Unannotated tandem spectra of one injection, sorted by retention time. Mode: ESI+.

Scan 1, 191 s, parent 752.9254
215.120; 10000
216.123; 1340
226.100; 2004
229.137; 1687
316.175; 1493
340.152; 3254
344.172; 2498
453.241; 3604
588.302; 1338
635.352; 1769
636.342; 1517
638.352; 2627
653.363; 4553
654.365; 1844

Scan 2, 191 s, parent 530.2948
70.026; 1179
120.050; 820
127.057; 3611
128.061; 305
155.056; 4971
156.059; 502
183.127; 480
217.115; 368
229.137; 10000
230.140; 1501
274.140; 302
284.125; 790
302.137; 473
376.215; 340

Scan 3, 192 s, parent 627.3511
127.057; 697
155.056; 2747
183.127; 699
217.114; 2212
229.136; 10000
230.140; 1543
245.112; 1667
286.163; 4214
287.166; 734
337.213; 801
383.221; 9976
384.224; 2419
530.294; 913
627.350; 2622

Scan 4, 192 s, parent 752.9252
215.120; 10000
216.123; 1324
226.100; 1938
229.136; 1512
316.174; 1447
340.152; 3037
344.172; 2125
425.244; 1010
453.241; 3044
635.351; 1426
636.340; 1508
638.352; 2441
653.362; 3794
654.363; 1584

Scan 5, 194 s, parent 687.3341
70.026; 615
167.057; 598
183.127; 527
212.084; 1809
217.063; 1915
229.137; 10000
230.140; 1456
288.105; 858
309.135; 563
440.245; 2250
441.247; 588
534.218; 1423
647.305; 621
685.370; 2343

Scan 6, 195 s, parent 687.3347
70.027; 705
167.057; 653
183.127; 622
211.124; 541
212.084; 1709
217.063; 1713
229.137; 10000
230.139; 1501
282.074; 982
288.105; 708
440.245; 1932
534.218; 1387
647.305; 648
685.369; 3662

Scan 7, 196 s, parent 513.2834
70.026; 1281
120.051; 1359
171.125; 2966
199.123; 878
217.114; 1404
227.084; 842
245.097; 10000
246.100; 1443
342.171; 2720
358.203; 964
427.265; 1315
455.261; 3093
456.264; 974
472.288; 1300

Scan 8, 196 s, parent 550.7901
70.026; 1152
136.048; 2285
155.056; 1515
183.127; 1858
213.067; 1560
217.114; 1558
230.095; 10000
231.097; 1357
235.127; 1931
245.112; 1316
252.118; 1238
263.123; 950
337.213; 4026
365.209; 2791

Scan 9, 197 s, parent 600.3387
70.026; 1941
120.050; 3328
183.127; 1619
197.107; 10000
198.110; 1447
217.114; 1331
225.105; 7563
226.108; 1323
229.137; 8887
230.095; 1145
230.140; 1240
372.183; 4719
373.186; 1389
600.339; 1741

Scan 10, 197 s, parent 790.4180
120.050; 933
136.048; 757
155.056; 1171
229.137; 6133
230.140; 787
233.111; 1595
245.112; 871
261.108; 2147
286.163; 2686
383.221; 10000
384.224; 2288
408.185; 943
530.295; 1655
790.417; 8550

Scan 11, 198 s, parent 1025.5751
342.172; 1261
455.260; 1790
554.332; 1086
583.323; 4558
584.322; 1742
654.401; 977
682.394; 4900
683.397; 2019
781.465; 3413
782.463; 1782
827.435; 8921
828.433; 4812
829.437; 1830
1025.574; 10000

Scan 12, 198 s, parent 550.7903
70.026; 2537
136.047; 3647
155.056; 2771
183.127; 3840
213.067; 1964
217.115; 2766
229.137; 2593
230.095; 10000
231.080; 8501
235.126; 3154
245.099; 4631
252.119; 1891
337.213; 6865
365.209; 4263

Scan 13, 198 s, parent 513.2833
70.026; 3848
116.039; 2971
120.050; 1930
171.125; 2720
199.086; 1753
217.114; 2208
227.084; 2954
229.136; 2625
245.098; 9219
283.115; 10000
342.172; 3799
344.170; 2003
427.265; 1802
455.260; 3889

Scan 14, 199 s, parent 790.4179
120.051; 1062
136.048; 875
155.056; 1385
229.137; 6836
230.140; 888
233.110; 1776
245.112; 941
261.108; 2271
286.162; 3042
383.221; 10000
384.224; 2191
408.185; 905
530.295; 1521
790.417; 7290

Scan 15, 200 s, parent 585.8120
70.026; 1516
142.095; 3015
155.056; 1084
183.127; 1788
213.067; 1641
229.136; 1594
230.095; 10000
231.098; 1401
245.110; 1227
305.173; 1500
333.170; 2391
337.213; 2698
365.209; 1688
399.195; 1588

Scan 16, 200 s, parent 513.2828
70.027; 2598
116.040; 2932
171.125; 941
183.127; 623
211.125; 645
217.114; 616
229.136; 941
239.121; 948
245.098; 2441
255.118; 1544
283.115; 10000
284.118; 1499
342.171; 836
455.261; 798

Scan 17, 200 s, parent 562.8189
171.125; 6978
199.087; 5234
199.123; 2561
227.084; 7300
229.100; 2439
245.111; 2454
326.160; 2119
342.171; 4067
344.171; 10000
345.175; 2046
455.260; 5938
456.264; 1997
472.288; 3218
555.328; 1992

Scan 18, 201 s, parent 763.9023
147.050; 1310
211.125; 432
217.114; 482
227.085; 480
229.137; 457
244.112; 10000
245.114; 1919
263.124; 611
326.196; 491
337.213; 847
365.209; 983
609.340; 575
656.327; 1487
657.329; 579

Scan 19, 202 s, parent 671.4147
120.051; 580
126.025; 370
195.092; 399
199.123; 360
217.115; 983
245.112; 1218
279.156; 920
342.171; 501
360.183; 799
376.215; 2306
377.218; 559
473.272; 10000
474.275; 3401
475.278; 482

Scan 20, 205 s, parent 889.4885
217.114; 1013
229.137; 2896
235.127; 413
245.112; 1019
263.124; 912
286.163; 1208
360.183; 781
383.221; 10000
384.224; 2062
399.196; 602
530.296; 520
627.351; 3386
628.354; 1288
889.488; 2003

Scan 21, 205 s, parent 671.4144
120.050; 528
126.025; 352
195.091; 432
199.123; 349
217.114; 919
245.112; 1196
279.156; 887
342.171; 469
360.182; 803
376.215; 2136
377.219; 544
473.272; 10000
474.275; 3142
475.278; 452

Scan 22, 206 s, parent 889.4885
155.056; 457
217.114; 1097
229.137; 3372
245.111; 1094
263.124; 992
286.163; 1302
360.183; 804
383.221; 10000
384.224; 2047
399.195; 577
530.295; 506
627.351; 3088
628.354; 1211
889.488; 1689

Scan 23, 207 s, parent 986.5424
217.115; 1211
229.137; 1554
245.110; 1204
337.213; 3025
365.209; 6260
366.213; 1151
383.221; 2498
480.278; 10000
481.281; 2891
609.340; 1400
627.351; 1493
724.405; 3259
725.409; 1434
986.541; 5220

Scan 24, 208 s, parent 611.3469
70.026; 883
116.039; 677
169.110; 964
197.107; 1741
201.103; 963
229.136; 587
245.096; 10000
246.100; 1404
296.184; 2157
342.171; 1382
395.258; 1085
455.260; 1392
583.323; 2150
584.327; 931

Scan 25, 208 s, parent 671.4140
120.051; 649
126.026; 403
195.091; 467
217.114; 1013
229.136; 560
245.111; 1289
279.156; 951
342.171; 544
360.182; 917
376.214; 2161
377.218; 509
473.272; 10000
474.275; 3076
475.278; 496

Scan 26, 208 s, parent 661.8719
70.026; 906
229.137; 3254
230.095; 890
244.111; 1404
245.097; 10000
246.100; 1498
298.164; 960
342.171; 974
383.220; 1122
397.237; 1752
455.260; 898
496.309; 1771
583.323; 1909
584.324; 861

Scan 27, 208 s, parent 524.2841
130.036; 2227
155.035; 2544
169.052; 7031
181.074; 4709
215.119; 8467
225.120; 5557
226.125; 1582
266.114; 3069
282.146; 7881
283.150; 1664
310.143; 10000
311.145; 2097
395.221; 4995
411.196; 4031

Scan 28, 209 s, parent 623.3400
70.027; 1880
167.057; 865
183.127; 1469
212.083; 3202
229.137; 10000
230.139; 1543
281.136; 2207
309.133; 2161
393.963; 1245
455.982; 1040
475.990; 1068
477.986; 1957
540.005; 5418
558.015; 1824

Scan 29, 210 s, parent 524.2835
130.036; 2440
155.035; 2747
169.052; 7090
181.074; 4707
215.120; 9204
225.120; 5874
226.125; 1816
266.114; 3691
282.146; 9961
283.150; 1749
310.142; 10000
311.146; 3025
395.221; 5381
411.197; 3879

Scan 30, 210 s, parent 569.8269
70.026; 2386
171.125; 3105
185.142; 2634
199.087; 2368
213.140; 3779
227.085; 3418
229.136; 4727
245.097; 10000
255.097; 2472
342.171; 3420
358.190; 3730
360.182; 3025
455.261; 4297
472.289; 2107

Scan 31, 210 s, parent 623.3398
70.026; 1255
171.125; 1297
183.127; 1546
199.122; 1390
229.136; 4750
331.943; 1061
393.963; 2144
413.969; 1236
415.965; 1234
455.983; 1865
475.989; 2188
477.985; 3596
540.004; 10000
558.015; 3003

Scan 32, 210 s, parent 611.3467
171.125; 6421
199.087; 3286
199.123; 10000
227.084; 5620
229.100; 2006
245.098; 4358
298.199; 1633
342.171; 3325
344.171; 9902
345.175; 1537
455.260; 3904
472.288; 1554
583.323; 7866
584.326; 2524

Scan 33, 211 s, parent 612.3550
171.125; 6582
199.087; 3542
199.123; 10000
227.084; 5576
229.100; 1962
245.098; 3420
298.199; 1709
342.171; 3318
344.172; 9531
345.174; 2118
455.260; 3513
472.288; 1422
583.323; 7065
584.326; 2827

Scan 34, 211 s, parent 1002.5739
217.114; 696
229.137; 2256
245.112; 721
286.162; 909
376.215; 734
383.221; 10000
384.224; 2043
399.195; 679
620.344; 795
627.350; 4624
628.353; 1691
790.417; 1642
791.420; 801
1002.572; 3489

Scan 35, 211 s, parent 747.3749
70.026; 781
86.061; 683
116.040; 717
211.124; 838
229.136; 677
233.110; 10000
234.114; 1597
261.108; 4414
262.110; 787
279.121; 980
372.183; 931
376.177; 2776
377.180; 644
469.240; 1534

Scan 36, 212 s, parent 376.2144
91.019; 806
106.033; 2751
116.040; 446
118.035; 2089
174.104; 10000
175.108; 1598
180.090; 498
217.114; 3101
218.118; 523
231.130; 2441
232.137; 461
259.128; 818
263.123; 4897
264.126; 737

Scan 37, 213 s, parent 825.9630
199.087; 1334
227.084; 3240
230.096; 2435
244.112; 2734
296.184; 1779
331.150; 1620
344.171; 10000
345.174; 1858
583.323; 4885
584.326; 1583
626.351; 1558
707.411; 2316
725.422; 5063
726.426; 2140

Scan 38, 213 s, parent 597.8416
142.095; 5518
199.087; 3882
227.085; 6733
229.100; 2369
244.112; 4985
245.110; 2382
255.096; 2710
283.093; 3284
342.171; 6812
344.171; 10000
360.182; 2949
455.260; 5771
583.322; 9189
584.325; 3708

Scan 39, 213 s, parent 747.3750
70.026; 1840
169.109; 5762
183.127; 1661
197.107; 1678
211.124; 2581
229.136; 7798
233.111; 10000
261.108; 4487
279.124; 1508
326.197; 1598
338.124; 2981
376.178; 2717
409.202; 2245
437.197; 2986

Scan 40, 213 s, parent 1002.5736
217.115; 936
229.136; 4004
244.113; 1231
245.109; 940
286.162; 923
326.196; 1138
344.171; 881
383.221; 10000
384.224; 1876
620.344; 857
627.351; 3945
628.353; 1387
790.418; 1443
1002.570; 2610

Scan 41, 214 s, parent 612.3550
116.039; 4897
142.095; 5591
171.125; 5425
183.127; 3862
199.088; 3850
199.123; 7773
227.084; 5591
229.136; 10000
230.096; 6270
245.101; 5503
342.171; 4121
344.171; 8862
455.260; 4321
583.323; 5928

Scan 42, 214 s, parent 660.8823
169.109; 1544
197.107; 2778
199.087; 2527
227.084; 4985
229.100; 1697
245.099; 1346
296.184; 3638
342.171; 1681
344.171; 10000
345.175; 1886
395.257; 1725
455.260; 1793
583.324; 3296
584.326; 1255

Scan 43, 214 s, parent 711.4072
199.087; 2194
227.084; 4075
229.100; 1370
229.136; 1282
298.164; 1410
342.171; 984
344.172; 10000
345.174; 1957
397.237; 2251
455.261; 1262
496.310; 2527
497.313; 955
583.324; 3208
584.325; 1188

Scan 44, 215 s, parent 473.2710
70.027; 1018
118.035; 2959
174.104; 9224
175.107; 1410
215.100; 5645
215.117; 5830
216.103; 915
231.131; 10000
232.134; 2019
243.095; 1132
259.128; 4758
260.131; 1081
360.182; 4666
361.186; 1184

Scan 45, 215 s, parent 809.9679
200.118; 338
211.124; 376
215.120; 490
229.137; 706
230.096; 319
244.112; 405
263.124; 2852
264.127; 453
326.196; 520
360.182; 10000
361.186; 2542
362.188; 433
459.256; 400
638.352; 555

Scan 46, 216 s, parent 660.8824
169.109; 2039
197.107; 3428
199.087; 2646
227.084; 5693
229.100; 2119
229.136; 1925
245.099; 1804
296.183; 4224
342.171; 1932
344.171; 10000
345.174; 2000
395.257; 2030
455.260; 1998
583.322; 3855

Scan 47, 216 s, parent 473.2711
118.034; 2612
174.104; 9272
175.108; 1493
215.100; 5479
215.117; 5732
216.103; 1106
216.119; 1011
231.131; 10000
232.134; 1781
243.096; 1125
259.128; 5029
260.131; 1019
360.182; 4124
361.185; 1294

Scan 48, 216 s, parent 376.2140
91.020; 771
106.033; 2954
118.034; 2051
132.052; 439
174.104; 10000
175.107; 1285
217.114; 2661
218.117; 447
231.131; 2539
232.134; 526
259.129; 591
263.123; 4526
264.126; 736
376.212; 272

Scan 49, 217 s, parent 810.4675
211.124; 457
212.083; 371
229.136; 1644
244.112; 492
245.097; 420
263.123; 2747
264.126; 461
326.196; 602
344.173; 479
360.182; 10000
361.185; 2418
440.244; 1017
459.254; 373
638.351; 608

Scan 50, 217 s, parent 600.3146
70.027; 1837
116.040; 1898
183.126; 5664
211.124; 5117
229.136; 4954
230.096; 2020
245.121; 3074
247.102; 10000
248.105; 1207
248.148; 4917
263.124; 1216
275.099; 4866
326.195; 1289
372.156; 1830

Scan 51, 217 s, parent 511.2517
70.026; 368
130.036; 1340
131.039; 119
158.035; 152
227.099; 10000
228.103; 1749
229.105; 142
229.136; 862
230.139; 138
255.096; 8818
256.099; 1853
257.103; 151
283.094; 1969
284.097; 446

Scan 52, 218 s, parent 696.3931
70.026; 871
200.118; 3738
211.124; 958
228.115; 1080
229.136; 1548
245.096; 10000
246.099; 1266
326.194; 867
342.171; 1848
455.261; 1711
472.287; 1051
583.322; 3833
584.326; 1425
638.350; 1404

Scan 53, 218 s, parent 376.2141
91.019; 1072
106.032; 3242
118.035; 2512
174.104; 10000
175.108; 1667
178.110; 972
217.114; 3291
227.098; 967
231.130; 2622
236.064; 1001
259.126; 640
263.123; 4927
264.126; 749
293.101; 756

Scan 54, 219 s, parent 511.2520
70.026; 415
130.036; 1438
131.040; 131
158.035; 162
227.100; 10000
228.102; 1771
229.136; 749
252.060; 129
255.097; 8169
256.100; 1577
257.102; 168
268.093; 150
283.094; 1807
284.097; 396

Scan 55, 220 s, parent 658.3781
70.026; 1329
120.050; 910
183.126; 1145
211.124; 1207
217.114; 1083
229.137; 1709
245.097; 10000
246.101; 1265
342.171; 2517
427.264; 1041
455.261; 2087
472.287; 1024
583.323; 3752
584.326; 1654

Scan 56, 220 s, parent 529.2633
70.026; 359
130.036; 870
183.127; 154
227.100; 9341
228.103; 1681
229.107; 117
229.136; 1390
230.140; 232
255.097; 10000
256.100; 1863
257.104; 149
283.094; 2627
284.097; 587
380.152; 174

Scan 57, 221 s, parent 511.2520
70.026; 722
130.036; 1705
227.099; 10000
228.103; 1671
229.137; 915
250.045; 371
252.132; 1135
255.097; 7471
256.100; 1262
267.072; 690
268.056; 1746
268.091; 649
283.093; 1523
335.139; 1068

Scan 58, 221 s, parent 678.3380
116.040; 983
183.127; 5093
184.130; 633
211.124; 4531
212.127; 674
229.136; 972
258.046; 1976
325.130; 10000
326.133; 2013
326.196; 1982
327.199; 443
353.126; 4795
354.129; 1199
450.183; 947

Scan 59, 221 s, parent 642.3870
70.026; 1774
120.050; 3396
142.095; 3179
217.114; 1509
229.136; 10000
230.140; 1678
239.158; 8354
240.161; 1339
267.155; 6602
268.158; 1260
386.237; 1015
414.232; 6426
415.235; 1687
642.387; 3293

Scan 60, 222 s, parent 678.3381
116.040; 887
183.127; 5127
211.124; 4548
229.136; 2188
258.047; 1880
273.145; 1081
301.142; 938
325.130; 10000
326.132; 2115
326.196; 1885
353.126; 4968
354.129; 1106
448.217; 864
450.183; 930

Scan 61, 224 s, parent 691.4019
183.126; 2869
199.087; 2920
211.124; 4224
227.084; 5786
229.137; 2240
245.110; 2205
326.196; 2607
342.171; 3513
344.171; 9863
363.193; 2004
455.260; 4124
472.288; 2074
583.323; 10000
584.327; 3916

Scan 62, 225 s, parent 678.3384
120.051; 1498
176.083; 2010
183.127; 5063
211.124; 5088
229.136; 7153
258.046; 1871
273.145; 4707
301.142; 3735
325.130; 10000
326.133; 2098
326.196; 2118
353.126; 4297
448.217; 2935
676.372; 1975

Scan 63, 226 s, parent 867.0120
229.137; 564
230.096; 307
245.108; 604
326.194; 375
342.170; 673
344.171; 1029
360.182; 477
376.215; 1027
473.271; 10000
474.274; 2598
475.277; 541
572.343; 505
583.324; 469
638.352; 501

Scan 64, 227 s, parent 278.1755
91.019; 4587
105.037; 5562
117.039; 6582
155.060; 4263
178.055; 2715
179.062; 3503
191.064; 10000
192.070; 2622
203.065; 3291
204.072; 3057
205.080; 5664
218.090; 7021
233.114; 7217
278.176; 3167

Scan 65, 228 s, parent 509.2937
70.026; 4321
71.030; 470
116.040; 2477
120.050; 485
156.077; 2266
183.126; 1614
184.073; 575
211.123; 639
229.137; 1008
245.098; 577
253.137; 797
273.119; 1173
281.134; 10000
282.138; 2123

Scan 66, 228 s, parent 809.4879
211.124; 579
229.136; 681
244.112; 450
245.109; 630
326.197; 467
342.171; 627
344.174; 424
360.181; 849
376.215; 1044
473.271; 10000
474.275; 3037
475.277; 591
572.343; 509
751.437; 500

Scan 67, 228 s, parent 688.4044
116.039; 1715
183.127; 5742
211.124; 7822
222.105; 4561
229.136; 3962
250.102; 10000
251.105; 1409
326.196; 4551
335.197; 1792
363.194; 6387
364.195; 1342
460.251; 2277
573.338; 2332
688.404; 1956

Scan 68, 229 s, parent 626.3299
116.039; 940
183.127; 5005
184.130; 661
206.036; 1439
211.124; 3784
212.127; 582
229.136; 729
273.120; 10000
274.123; 1678
301.117; 5239
302.119; 1044
326.196; 1190
398.174; 1466
623.032; 753

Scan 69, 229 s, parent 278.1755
91.019; 4429
105.037; 4727
117.039; 6030
155.060; 3704
178.054; 2756
179.062; 3430
191.063; 10000
192.069; 2522
203.065; 2896
204.072; 3411
205.080; 4690
218.089; 6411
233.114; 7681
278.176; 3438

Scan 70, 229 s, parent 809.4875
183.126; 419
211.124; 533
229.136; 787
244.112; 511
245.107; 558
326.194; 590
342.170; 659
344.172; 381
360.182; 1243
376.214; 1026
473.271; 10000
474.274; 2971
475.278; 576
751.439; 468

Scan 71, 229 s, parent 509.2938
70.027; 6875
86.062; 1196
116.039; 3950
156.076; 2324
183.127; 3379
206.036; 1796
211.123; 2150
229.136; 2085
245.101; 1095
255.099; 1150
273.120; 8989
281.135; 10000
282.139; 1427
301.118; 2115

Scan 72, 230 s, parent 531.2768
70.027; 1159
116.039; 1547
155.056; 1400
183.126; 938
218.134; 2544
229.136; 3848
251.122; 1382
280.131; 3420
321.130; 1824
348.178; 2363
388.214; 1554
434.220; 3379
435.223; 1100
531.277; 10000

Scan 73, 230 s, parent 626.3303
70.026; 654
116.039; 1099
183.127; 5107
184.130; 633
206.036; 1428
211.124; 3770
229.136; 1261
273.120; 10000
274.123; 1711
301.117; 5205
302.120; 1033
326.196; 1223
398.174; 1292
623.032; 1515

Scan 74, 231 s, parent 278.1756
91.019; 4351
105.037; 5034
117.039; 5610
155.059; 3455
178.055; 2842
179.062; 3503
191.064; 10000
192.070; 2296
203.064; 2991
204.072; 2761
205.080; 5098
218.090; 6704
233.114; 6719
278.176; 2954

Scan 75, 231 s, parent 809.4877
211.124; 891
229.136; 1985
244.111; 853
245.105; 831
326.197; 1177
342.170; 867
344.173; 953
360.182; 1622
376.215; 1172
473.271; 10000
474.275; 3354
475.274; 611
572.344; 540
751.442; 574

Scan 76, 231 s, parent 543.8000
70.026; 1829
116.040; 8379
183.127; 2201
211.122; 2318
229.136; 10000
230.139; 2178
233.123; 1868
252.060; 3008
261.117; 2766
268.093; 2327
296.090; 2742
358.178; 1749
386.172; 1558
505.252; 2053

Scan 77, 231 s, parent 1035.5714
218.134; 3337
229.136; 5181
245.097; 6709
326.196; 2529
344.170; 4343
383.221; 10000
384.224; 2456
409.204; 2915
583.322; 3806
627.350; 5903
638.350; 1760
653.334; 3250
827.436; 2115
1035.563; 1931

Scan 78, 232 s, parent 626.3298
70.026; 1017
116.039; 1025
183.126; 3652
184.146; 2179
211.124; 2683
229.136; 3140
230.095; 1174
273.120; 5166
274.123; 787
301.117; 2625
326.195; 1075
541.003; 1344
623.031; 10000
624.034; 2177

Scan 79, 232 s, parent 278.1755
91.019; 5952
105.037; 5234
117.040; 6074
155.059; 3943
167.036; 3535
179.062; 5835
185.048; 4619
191.063; 10000
192.069; 3655
203.064; 4192
205.080; 4248
218.088; 6489
233.114; 7388
278.174; 3887

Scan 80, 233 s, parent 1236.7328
184.147; 799
311.221; 772
342.171; 1181
344.171; 2019
455.260; 2004
472.237; 758
583.323; 7744
584.326; 2588
893.557; 1561
894.557; 800
926.505; 10000
927.506; 4609
928.510; 1338
1236.731; 1720

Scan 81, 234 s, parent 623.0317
229.136; 1146
289.930; 720
331.943; 1194
351.951; 666
393.963; 2124
413.971; 1356
415.965; 1496
455.982; 1967
475.989; 2225
477.985; 3672
540.003; 10000
541.008; 928
558.015; 3197
623.031; 9171

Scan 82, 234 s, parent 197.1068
70.026; 2399
72.042; 1024
98.026; 4441
100.043; 1024
121.046; 502
124.083; 5308
124.986; 784
141.111; 2454
153.040; 797
154.048; 10000
155.053; 502
169.109; 1973
181.054; 612
197.107; 3774

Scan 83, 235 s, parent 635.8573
199.087; 3899
218.135; 6318
227.084; 7065
229.100; 1924
229.137; 1976
342.171; 5181
344.171; 10000
345.176; 2007
427.265; 1707
455.262; 5186
456.265; 1685
472.287; 1860
583.323; 8818
584.325; 3252

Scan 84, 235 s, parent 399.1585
167.036; 1100
168.038; 122
181.053; 114
185.049; 2832
186.052; 321
195.034; 514
213.046; 1724
214.050; 304
248.102; 1256
249.104; 347
266.113; 10000
267.116; 1993
268.119; 183
294.110; 302

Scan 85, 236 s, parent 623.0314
229.136; 901
289.930; 745
331.943; 1271
351.950; 858
393.963; 2169
413.970; 1556
415.966; 1377
455.982; 1780
475.989; 2158
477.985; 3855
540.004; 10000
541.007; 980
558.015; 3467
623.032; 8755

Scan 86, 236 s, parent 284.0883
140.021; 675
167.036; 7954
168.039; 942
181.051; 119
185.048; 10000
186.052; 925
195.034; 721
213.046; 1945
214.050; 268
238.079; 2252
239.083; 208
284.089; 154

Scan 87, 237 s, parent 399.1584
167.036; 1328
185.049; 3679
186.052; 454
195.034; 537
213.046; 2233
214.050; 300
248.101; 1644
249.103; 350
258.045; 262
266.113; 10000
267.117; 2159
294.110; 327
325.129; 465
326.132; 221

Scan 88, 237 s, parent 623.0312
183.126; 1574
211.124; 1332
273.120; 1740
301.117; 1290
331.943; 1121
393.963; 2050
413.970; 1428
415.966; 1264
455.982; 1797
475.989; 2171
477.985; 3928
540.004; 10000
558.016; 3100
623.032; 9687

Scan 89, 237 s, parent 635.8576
116.039; 2505
199.086; 3235
211.123; 2798
218.134; 3799
227.084; 6255
229.100; 2656
229.137; 5806
282.134; 2637
315.132; 2474
342.172; 4917
344.170; 10000
455.260; 4468
583.322; 6982
584.324; 3193

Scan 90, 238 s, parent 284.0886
120.050; 202
130.972; 260
140.021; 898
141.023; 112
148.985; 117
167.036; 8472
168.040; 834
185.049; 10000
186.052; 857
195.034; 761
213.046; 1962
214.049; 253
238.079; 2152
239.083; 305

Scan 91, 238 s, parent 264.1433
71.048; 150
93.036; 115
103.021; 1211
107.018; 229
120.050; 10000
121.052; 799
122.055; 192
131.022; 111
149.035; 143
166.062; 1009
167.037; 520
185.049; 688
188.023; 102
197.048; 101

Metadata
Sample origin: Staphylococcus sp.
Acquired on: impact HD
Preparation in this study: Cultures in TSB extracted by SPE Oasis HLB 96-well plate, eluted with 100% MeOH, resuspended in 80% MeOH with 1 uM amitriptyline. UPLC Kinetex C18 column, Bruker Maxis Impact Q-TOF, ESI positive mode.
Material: culture extract of skin isolate
Extract: SPE HLB, 100% MeOH elution
Medium: TSB
Setting: human skin isolate
Project: Human Skin Microbiome Isolates
